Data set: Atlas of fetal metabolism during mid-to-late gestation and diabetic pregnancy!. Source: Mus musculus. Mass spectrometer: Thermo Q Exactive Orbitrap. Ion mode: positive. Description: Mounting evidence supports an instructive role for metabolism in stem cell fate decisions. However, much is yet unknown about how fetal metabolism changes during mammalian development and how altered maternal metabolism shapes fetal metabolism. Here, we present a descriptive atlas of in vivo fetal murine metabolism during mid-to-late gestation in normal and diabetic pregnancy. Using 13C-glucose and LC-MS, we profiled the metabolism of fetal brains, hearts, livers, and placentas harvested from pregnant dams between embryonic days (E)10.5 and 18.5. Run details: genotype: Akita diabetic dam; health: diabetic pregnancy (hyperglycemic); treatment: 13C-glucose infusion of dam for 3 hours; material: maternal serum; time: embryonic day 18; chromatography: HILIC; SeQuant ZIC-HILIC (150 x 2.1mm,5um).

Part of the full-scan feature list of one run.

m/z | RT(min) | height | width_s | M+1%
318.938 | 11.66 | 7.0e3 | 21 | -
251.032 | 11.66 | 6.3e3 | 14 | -
238.179 | 11.66 | 5.3e3 | 49 | -
280.934 | 11.66 | 4.8e3 | 28 | -
212.032 | 11.66 | 4.3e3 | 25 | -
324.898 | 11.66 | 4.3e3 | 18 | -
84.081 | 11.72 | 3.5e4 | 117 | -
197.016 | 11.72 | 9.9e3 | 46 | -
284.196 | 11.77 | 3.7e4 | 45 | -
325.159 | 11.77 | 3.5e4 | 28 | -
231.068 | 11.77 | 3.3e4 | 14 | -
267.061 | 11.77 | 1.8e4 | 14 | -
311.034 | 11.77 | 1.5e4 | 41 | -
137.065 | 11.77 | 1.3e4 | 17 | -
361.120 | 11.83 | 9.1e4 | 24 | 32
260.171 | 11.83 | 5.1e4 | 24 | -
391.184 | 11.83 | 3.7e4 | 20 | -
279.202 | 11.83 | 3.5e4 | 34 | -
383.102 | 11.83 | 2.3e4 | 27 | -
511.152 | 11.83 | 1.6e4 | 30 | -
251.159 | 11.83 | 1.5e4 | 14 | -
138.068 | 11.83 | 1.0e4 | 17 | -
246.180 | 11.89 | 1.6e5 | 24 | 11
267.070 | 11.89 | 8.1e4 | 37 | -
148.095 | 11.89 | 5.3e4 | 24 | -
130.125 | 11.89 | 4.3e4 | 27 | -
204.134 | 11.89 | 3.8e4 | 24 | -
413.163 | 11.89 | 3.5e4 | 40 | -
380.181 | 11.89 | 2.3e4 | 30 | -
137.052 | 11.89 | 2.2e4 | 21 | -
375.136 | 11.89 | 1.7e4 | 37 | -
457.139 | 11.89 | 1.6e4 | 30 | -
137.113 | 11.89 | 1.6e4 | 34 | -
487.211 | 11.89 | 1.4e4 | 28 | -
428.274 | 11.89 | 1.4e4 | 31 | -
305.026 | 11.89 | 1.1e4 | 27 | -
84.081 | 11.95 | 2.5e5 | 27 | -
129.102 | 11.95 | 2.0e5 | 27 | 9
257.152 | 11.95 | 1.5e5 | 37 | 13
475.168 | 11.95 | 6.7e4 | 30 | 19
435.157 | 11.95 | 4.8e4 | 37 | -
413.175 | 11.95 | 4.4e4 | 27 | -
112.076 | 11.95 | 4.3e4 | 24 | -
609.385 | 11.95 | 3.5e4 | 17 | -
483.286 | 11.95 | 3.4e4 | 20 | -
74.024 | 11.95 | 2.9e4 | 50 | -
317.217 | 11.95 | 2.9e4 | 30 | -
463.279 | 11.95 | 2.6e4 | 20 | -
493.178 | 11.95 | 2.6e4 | 20 | -
561.256 | 11.95 | 2.1e4 | 17 | -
131.083 | 11.95 | 2.1e4 | 20 | -
101.107 | 11.95 | 2.0e4 | 20 | -
397.190 | 11.95 | 1.9e4 | 20 | -
137.029 | 11.95 | 1.7e4 | 24 | -
139.111 | 11.95 | 1.4e4 | 360 | -
107.070 | 11.95 | 1.3e4 | 288 | -
290.268 | 11.95 | 1.1e4 | 27 | -
337.181 | 12.00 | 2.7e5 | 30 | 14
185.068 | 12.00 | 2.2e5 | 30 | 7
147.122 | 12.00 | 1.0e5 | 24 | -
207.050 | 12.00 | 5.7e4 | 44 | -
130.069 | 12.00 | 4.9e4 | 24 | -
130.046 | 12.00 | 4.6e4 | 24 | -
340.188 | 12.00 | 4.0e4 | 27 | -
631.366 | 12.00 | 2.5e4 | 20 | -
169.069 | 12.00 | 2.3e4 | 34 | -
130.081 | 12.00 | 2.3e4 | 24 | -
74.097 | 12.00 | 2.2e4 | 181 | -
555.133 | 12.00 | 2.2e4 | 30 | -
581.248 | 12.00 | 2.0e4 | 27 | -
505.267 | 12.00 | 1.8e4 | 24 | -
335.185 | 12.00 | 1.7e4 | 13 | -
474.171 | 12.00 | 1.6e4 | 27 | -
170.091 | 12.00 | 1.4e4 | 27 | -
147.136 | 12.06 | 1.5e5 | 20 | -
147.086 | 12.06 | 1.0e5 | 17 | -
147.102 | 12.06 | 8.5e4 | 30 | -
359.163 | 12.06 | 8.5e4 | 37 | -
174.123 | 12.06 | 6.4e4 | 20 | -
148.134 | 12.06 | 4.3e4 | 30 | -
169.118 | 12.06 | 2.9e4 | 30 | -
169.036 | 12.06 | 2.3e4 | 34 | -
515.160 | 12.06 | 1.9e4 | 20 | -
353.155 | 12.06 | 1.7e4 | 30 | -
595.126 | 12.06 | 1.7e4 | 27 | -
527.249 | 12.06 | 1.6e4 | 30 | -
153.127 | 12.06 | 1.5e4 | 361 | -
497.149 | 12.06 | 1.4e4 | 27 | -
113.060 | 12.06 | 9.9e3 | 41 | -
133.097 | 12.11 | 3.1e5 | 23 | -
147.100 | 12.11 | 1.3e5 | 24 | -
289.052 | 12.11 | 5.1e4 | 47 | -
173.109 | 12.11 | 4.7e4 | 44 | -
347.073 | 12.11 | 2.7e4 | 44 | -
345.048 | 12.11 | 2.2e4 | 41 | -
207.091 | 12.11 | 2.1e4 | 57 | -
469.014 | 12.11 | 2.1e4 | 64 | -
128.070 | 12.11 | 2.0e4 | 182 | -
320.217 | 12.11 | 1.6e4 | 37 | -
331.173 | 12.11 | 1.6e4 | 27 | -
615.118 | 12.11 | 1.4e4 | 27 | -
212.176 | 12.17 | 3.6e4 | 34 | -
212.083 | 12.17 | 3.0e4 | 23 | -
447.032 | 12.17 | 2.8e4 | 40 | -
225.089 | 12.17 | 1.9e4 | 34 | -
402.163 | 12.17 | 1.9e4 | 50 | -
285.068 | 12.17 | 1.6e4 | 17 | -
416.026 | 12.17 | 1.3e4 | 30 | -
368.058 | 12.17 | 1.3e4 | 33 | -
369.055 | 12.22 | 4.2e4 | 44 | -
431.010 | 12.22 | 1.9e4 | 40 | -
273.067 | 12.22 | 1.6e4 | 44 | -
228.122 | 12.22 | 1.5e4 | 236 | -
167.081 | 12.22 | 1.4e4 | 54 | -
195.091 | 12.22 | 1.3e4 | 30 | -
212.073 | 12.22 | 1.2e4 | 17 | -
363.045 | 12.28 | 2.2e4 | 47 | -
351.044 | 12.28 | 1.6e4 | 40 | -
141.091 | 12.28 | 1.6e4 | 253 | -
203.183 | 12.28 | 1.2e4 | 13 | -
175.102 | 12.34 | 7.0e4 | 33 | -
70.065 | 12.34 | 5.7e4 | 20 | -
175.154 | 12.34 | 4.3e4 | 37 | -
321.223 | 12.34 | 3.0e4 | 17 | -
168.123 | 12.34 | 1.2e4 | 236 | -
175.181 | 12.39 | 2.3e5 | 37 | 8
158.092 | 12.39 | 2.1e5 | 33 | 9
175.141 | 12.39 | 1.9e5 | 17 | -
175.108 | 12.39 | 1.3e5 | 33 | -
175.150 | 12.39 | 1.1e5 | 27 | -
343.205 | 12.39 | 9.0e4 | 17 | -
175.133 | 12.39 | 6.9e4 | 27 | -
175.131 | 12.39 | 6.4e4 | 27 | -
130.097 | 12.39 | 5.0e4 | 30 | -
212.062 | 12.39 | 4.2e4 | 68 | -
176.095 | 12.39 | 4.0e4 | 14 | -
212.105 | 12.39 | 2.8e4 | 64 | -
186.148 | 12.39 | 2.5e4 | 276 | -
174.112 | 12.39 | 1.6e4 | 274 | -
389.126 | 12.39 | 1.5e4 | 20 | -
190.049 | 12.39 | 1.5e4 | 351 | -
143.081 | 12.39 | 1.4e4 | 360 | -
87.079 | 12.39 | 1.3e4 | 20 | -
282.221 | 12.39 | 1.2e4 | 23 | -
166.086 | 12.39 | 1.2e4 | 205 | -
193.133 | 12.39 | 9.8e3 | 212 | -
349.229 | 12.45 | 3.6e5 | 20 | 15
371.211 | 12.45 | 1.9e5 | 16 | 18
219.108 | 12.45 | 1.2e5 | 27 | 11
365.187 | 12.45 | 7.7e4 | 20 | -
393.193 | 12.45 | 3.8e4 | 16 | -
317.058 | 12.45 | 2.9e4 | 27 | -
539.298 | 12.45 | 2.2e4 | 13 | -
408.187 | 12.45 | 2.1e4 | 20 | -
368.195 | 12.45 | 2.0e4 | 17 | -
73.063 | 12.45 | 1.8e4 | 27 | -
123.055 | 12.45 | 1.6e4 | 243 | -
157.108 | 12.45 | 1.6e4 | 34 | -
235.097 | 12.45 | 1.5e4 | 23 | -
156.101 | 12.45 | 1.4e4 | 270 | -
469.188 | 12.45 | 1.4e4 | 16 | -
111.055 | 12.45 | 1.3e4 | 239 | -
277.198 | 12.45 | 1.0e4 | 243 | -
201.159 | 12.45 | 8.9e3 | 230 | -
248.169 | 12.45 | 8.8e3 | 208 | -
175.086 | 12.51 | 1.1e5 | 20 | 16
175.106 | 12.51 | 7.1e4 | 27 | -
213.074 | 12.51 | 5.9e4 | 30 | -
295.076 | 12.51 | 5.7e4 | 34 | -
175.099 | 12.51 | 4.9e4 | 27 | -
212.128 | 12.51 | 4.5e4 | 64 | -
179.090 | 12.51 | 3.1e4 | 27 | -
375.079 | 12.51 | 1.8e4 | 20 | -
180.074 | 12.51 | 1.6e4 | 24 | -
169.133 | 12.51 | 1.3e4 | 274 | -
212.052 | 12.51 | 1.3e4 | 34 | -
168.068 | 12.51 | 1.2e4 | 86 | -
217.179 | 12.51 | 1.2e4 | 236 | -
160.133 | 12.51 | 1.2e4 | 117 | -
219.082 | 12.56 | 1.3e5 | 34 | 10
175.140 | 12.56 | 4.0e4 | 13 | -
201.115 | 12.56 | 3.0e4 | 34 | -
235.056 | 12.56 | 2.4e4 | 27 | -
475.037 | 12.56 | 1.5e4 | 30 | -
243.136 | 12.56 | 1.2e4 | 34 | -
212.136 | 12.56 | 1.1e4 | 191 | -
114.055 | 12.56 | 8.8e3 | 239 | -
447.345 | 12.56 | 8.1e3 | 233 | -
175.055 | 12.61 | 3.0e5 | 20 | -
253.095 | 12.61 | 2.0e4 | 47 | -
223.096 | 12.61 | 1.6e4 | 91 | -
172.096 | 12.67 | 1.4e4 | 256 | -
280.161 | 12.67 | 1.2e4 | 295 | -
290.268 | 12.67 | 1.0e4 | 219 | -
252.143 | 12.73 | 1.5e4 | 243 | -
213.159 | 12.73 | 1.5e4 | 364 | -
191.127 | 12.73 | 9.7e3 | 213 | -
212.148 | 12.73 | 9.4e3 | 213 | -
212.105 | 12.78 | 2.7e4 | 199 | -
259.074 | 12.78 | 1.1e4 | 20 | -
